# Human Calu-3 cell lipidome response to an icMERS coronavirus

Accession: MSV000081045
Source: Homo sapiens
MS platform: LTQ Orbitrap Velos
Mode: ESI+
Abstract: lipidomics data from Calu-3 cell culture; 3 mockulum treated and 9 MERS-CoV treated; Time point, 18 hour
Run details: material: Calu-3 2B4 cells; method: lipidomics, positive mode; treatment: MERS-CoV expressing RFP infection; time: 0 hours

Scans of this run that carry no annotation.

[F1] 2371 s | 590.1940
| m/z | INTENSITY |
| :--- | :--- |
| 466.4105 | 818 |
| 529.5782 | 1076 |
| 530.5416 | 1366 |
| 532.0480 | 1670 |
| 532.9886 | 919 |
| 554.6757 | 578 |
| 555.5327 | 519 |
| 571.6387 | 1953 |
| 572.6420 | 4042 |
| 573.5566 | 10000 |

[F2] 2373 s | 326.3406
| m/z | INTENSITY |
| :--- | :--- |
| 137.1153 | 1069 |
| 175.0117 | 955 |
| 183.0729 | 1379 |
| 251.0092 | 5818 |
| 266.0779 | 4723 |
| 267.0941 | 2987 |
| 284.1722 | 2052 |
| 298.2968 | 1478 |
| 308.2522 | 10000 |
| 309.2115 | 3522 |

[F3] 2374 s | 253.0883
| m/z | INTENSITY |
| :--- | :--- |
| 108.9264 | 4283 |
| 116.9681 | 2094 |
| 168.9842 | 10000 |
| 178.1590 | 1827 |
| 193.0019 | 1667 |
| 196.1693 | 8481 |
| 229.9227 | 2369 |
| 235.1647 | 1586 |
| 236.2021 | 2315 |
| 239.9171 | 1885 |

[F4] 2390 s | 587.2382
| m/z | INTENSITY |
| :--- | :--- |
| 95.0852 | 9036 |
| 109.1009 | 5964 |
| 135.0733 | 4524 |
| 138.8526 | 4608 |
| 177.8765 | 4825 |
| 211.2058 | 8692 |
| 225.0981 | 4120 |
| 341.9988 | 10000 |
| 480.4450 | 4605 |
| 562.2307 | 4876 |

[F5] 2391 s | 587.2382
| m/z | INTENSITY |
| :--- | :--- |
| 211.2355 | 1991 |
| 213.2520 | 485 |
| 342.0846 | 1095 |
| 447.5273 | 1111 |
| 474.5151 | 1971 |
| 475.5032 | 608 |
| 529.1671 | 566 |
| 543.0537 | 481 |
| 568.9937 | 1043 |
| 570.0873 | 10000 |

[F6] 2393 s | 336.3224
| m/z | INTENSITY |
| :--- | :--- |
| 83.9703 | 4054 |
| 110.8874 | 1013 |
| 249.0747 | 2362 |
| 276.3046 | 1133 |
| 277.2537 | 1139 |
| 279.1169 | 1008 |
| 294.2981 | 1691 |
| 318.2118 | 10000 |
| 319.1342 | 4401 |
| 321.3289 | 2119 |

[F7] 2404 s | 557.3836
| m/z | INTENSITY |
| :--- | :--- |
| 164.9392 | 1144 |
| 472.1193 | 2862 |
| 472.9194 | 1611 |
| 497.5227 | 1725 |
| 499.3328 | 1705 |
| 516.0814 | 2344 |
| 538.6327 | 2190 |
| 539.5965 | 10000 |
| 540.5494 | 2490 |
| 548.9327 | 1031 |

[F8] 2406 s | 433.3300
| m/z | INTENSITY |
| :--- | :--- |
| 127.0884 | 2744 |
| 140.9995 | 3289 |
| 275.1887 | 3879 |
| 289.1044 | 2896 |
| 293.1039 | 10000 |
| 307.2137 | 5107 |
| 320.8703 | 5000 |
| 322.8354 | 2783 |
| 415.2909 | 7109 |
| 416.2691 | 3433 |

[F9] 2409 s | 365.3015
| m/z | INTENSITY |
| :--- | :--- |
| 95.0851 | 672 |
| 109.1016 | 588 |
| 111.1171 | 420 |
| 123.1165 | 562 |
| 137.0952 | 448 |
| 137.1320 | 462 |
| 151.1478 | 374 |
| 206.9761 | 434 |
| 347.3305 | 677 |
| 365.3051 | 10000 |

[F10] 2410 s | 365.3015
| m/z | INTENSITY |
| :--- | :--- |
| 123.0784 | 570 |
| 137.0624 | 523 |
| 193.0915 | 445 |
| 197.1555 | 494 |
| 277.1324 | 540 |
| 305.2056 | 1418 |
| 307.1282 | 766 |
| 329.3692 | 1209 |
| 347.2697 | 10000 |
| 348.2847 | 1486 |

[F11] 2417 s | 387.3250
| m/z | INTENSITY |
| :--- | :--- |
| 173.1267 | 1161 |
| 187.0730 | 450 |
| 201.1001 | 10000 |
| 217.2361 | 452 |
| 219.1778 | 845 |
| 243.1635 | 1031 |
| 331.1918 | 385 |
| 352.3420 | 653 |
| 369.3856 | 1481 |
| 370.4369 | 696 |

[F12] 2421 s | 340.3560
| m/z | INTENSITY |
| :--- | :--- |
| 221.1701 | 657 |
| 254.1767 | 618 |
| 267.3321 | 753 |
| 280.3145 | 2171 |
| 281.1720 | 1699 |
| 284.3329 | 10000 |
| 296.2902 | 7808 |
| 305.3369 | 1071 |
| 322.3481 | 2955 |
| 323.3490 | 2525 |

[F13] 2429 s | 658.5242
| m/z | INTENSITY |
| :--- | :--- |
| 137.9916 | 610 |
| 475.3934 | 5249 |
| 546.3842 | 10000 |
| 630.5457 | 1083 |

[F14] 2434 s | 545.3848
| m/z | INTENSITY |
| :--- | :--- |
| 351.0336 | 581 |
| 457.4246 | 843 |
| 471.5432 | 661 |
| 485.3727 | 1482 |
| 487.1764 | 2060 |
| 489.4589 | 747 |
| 503.8789 | 691 |
| 517.4626 | 662 |
| 527.3572 | 10000 |
| 528.3929 | 1677 |

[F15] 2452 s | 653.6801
| m/z | INTENSITY |
| :--- | :--- |
| 326.3579 | 6182 |
| 327.3398 | 10000 |
| 328.3588 | 5879 |
| 567.5472 | 632 |
| 581.6745 | 423 |
| 593.4130 | 470 |
| 595.4587 | 372 |
| 635.6025 | 665 |
| 636.5596 | 662 |

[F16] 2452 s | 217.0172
| m/z | INTENSITY |
| :--- | :--- |
| 101.0596 | 271 |
| 111.0439 | 1273 |
| 114.0911 | 534 |
| 127.0750 | 226 |
| 155.0704 | 5846 |
| 173.0808 | 2768 |
| 177.0080 | 458 |
| 187.0045 | 258 |
| 199.0975 | 469 |
| 217.0181 | 10000 |

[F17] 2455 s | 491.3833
| m/z | INTENSITY |
| :--- | :--- |
| 270.3353 | 1085 |
| 333.3231 | 606 |
| 347.2369 | 547 |
| 357.3964 | 593 |
| 431.4373 | 1796 |
| 433.4958 | 3352 |
| 449.4882 | 1194 |
| 455.2710 | 586 |
| 473.4384 | 10000 |
| 474.4047 | 1279 |

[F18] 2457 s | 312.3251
| m/z | INTENSITY |
| :--- | :--- |
| 195.0961 | 729 |
| 226.9506 | 1742 |
| 234.1989 | 1560 |
| 239.1328 | 1330 |
| 250.2790 | 783 |
| 252.1940 | 1907 |
| 253.1981 | 867 |
| 277.2612 | 1190 |
| 294.2738 | 10000 |
| 295.2361 | 5169 |

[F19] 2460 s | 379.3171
| m/z | INTENSITY |
| :--- | :--- |
| 111.1077 | 748 |
| 123.0733 | 635 |
| 193.1400 | 656 |
| 235.2418 | 674 |
| 295.3477 | 1063 |
| 319.2722 | 993 |
| 333.2781 | 843 |
| 343.3549 | 1594 |
| 361.2920 | 10000 |
| 362.3195 | 1184 |

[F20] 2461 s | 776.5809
| m/z | INTENSITY |
| :--- | :--- |
| 183.9590 | 10000 |
| 441.3074 | 355 |
| 577.5958 | 4043 |
| 591.6292 | 4836 |
| 614.6414 | 478 |
| 691.9182 | 744 |
| 716.6255 | 400 |
| 718.8383 | 428 |
| 758.6202 | 4268 |
| 759.6218 | 1041 |

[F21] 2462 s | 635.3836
| m/z | INTENSITY |
| :--- | :--- |
| 401.2533 | 363 |
| 441.3452 | 540 |
| 457.3410 | 3594 |
| 513.3532 | 1068 |
| 523.3224 | 537 |
| 579.4250 | 10000 |
| 617.5859 | 322 |

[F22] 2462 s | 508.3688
| m/z | INTENSITY |
| :--- | :--- |
| 314.3414 | 10000 |

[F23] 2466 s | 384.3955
| m/z | INTENSITY |
| :--- | :--- |
| 103.0750 | 1399 |
| 128.9536 | 311 |
| 310.3100 | 4534 |
| 323.3304 | 2061 |
| 366.3725 | 10000 |

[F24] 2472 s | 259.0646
| m/z | INTENSITY |
| :--- | :--- |
| 171.1812 | 1304 |
| 185.0211 | 3135 |
| 199.1262 | 1246 |
| 201.1887 | 2988 |
| 215.0909 | 1179 |
| 216.0721 | 1744 |
| 217.1014 | 5410 |
| 218.0652 | 945 |
| 241.2140 | 10000 |
| 242.1837 | 2052 |

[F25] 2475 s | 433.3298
| m/z | INTENSITY |
| :--- | :--- |
| 85.0877 | 7080 |
| 99.0555 | 2244 |
| 127.0105 | 9609 |
| 141.0567 | 8843 |
| 148.9562 | 1311 |
| 275.0684 | 10000 |
| 289.0710 | 7300 |
| 293.1370 | 9658 |
| 307.2172 | 5078 |
| 415.4006 | 1235 |

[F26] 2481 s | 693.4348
| m/z | INTENSITY |
| :--- | :--- |
| 184.1160 | 2087 |
| 578.6390 | 1642 |
| 609.2335 | 1297 |
| 633.4426 | 2197 |
| 635.4097 | 10000 |
| 637.5109 | 1314 |
| 665.4656 | 1484 |
| 674.9421 | 1286 |
| 675.5869 | 4717 |
| 676.5385 | 2050 |

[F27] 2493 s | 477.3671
| m/z | INTENSITY |
| :--- | :--- |
| 393.0129 | 638 |
| 401.4307 | 616 |
| 403.2937 | 767 |
| 417.3553 | 1847 |
| 419.3620 | 1779 |
| 421.3881 | 861 |
| 433.3797 | 825 |
| 435.2169 | 812 |
| 459.4541 | 10000 |
| 460.3383 | 5586 |

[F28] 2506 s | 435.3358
| m/z | INTENSITY |
| :--- | :--- |
| 85.1000 | 2057 |
| 127.0820 | 2678 |
| 141.0919 | 2168 |
| 142.0842 | 2109 |
| 276.1266 | 2084 |
| 277.1466 | 2042 |
| 291.1776 | 2445 |
| 295.1078 | 2649 |
| 377.3374 | 2969 |
| 417.3942 | 10000 |

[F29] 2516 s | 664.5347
| m/z | INTENSITY |
| :--- | :--- |
| 184.0078 | 618 |
| 199.1334 | 509 |
| 227.1464 | 10000 |
| 227.7676 | 570 |
| 255.1944 | 1285 |
| 552.3387 | 389 |
| 607.7500 | 677 |
| 608.4830 | 3176 |
| 646.6815 | 814 |
| 647.6882 | 1041 |

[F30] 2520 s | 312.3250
| m/z | INTENSITY |
| :--- | :--- |
| 109.1374 | 934 |
| 239.2649 | 1554 |
| 249.2189 | 1074 |
| 252.1978 | 867 |
| 253.1909 | 959 |
| 254.1764 | 1177 |
| 276.1816 | 843 |
| 277.2283 | 1306 |
| 294.2534 | 10000 |
| 295.2398 | 4932 |
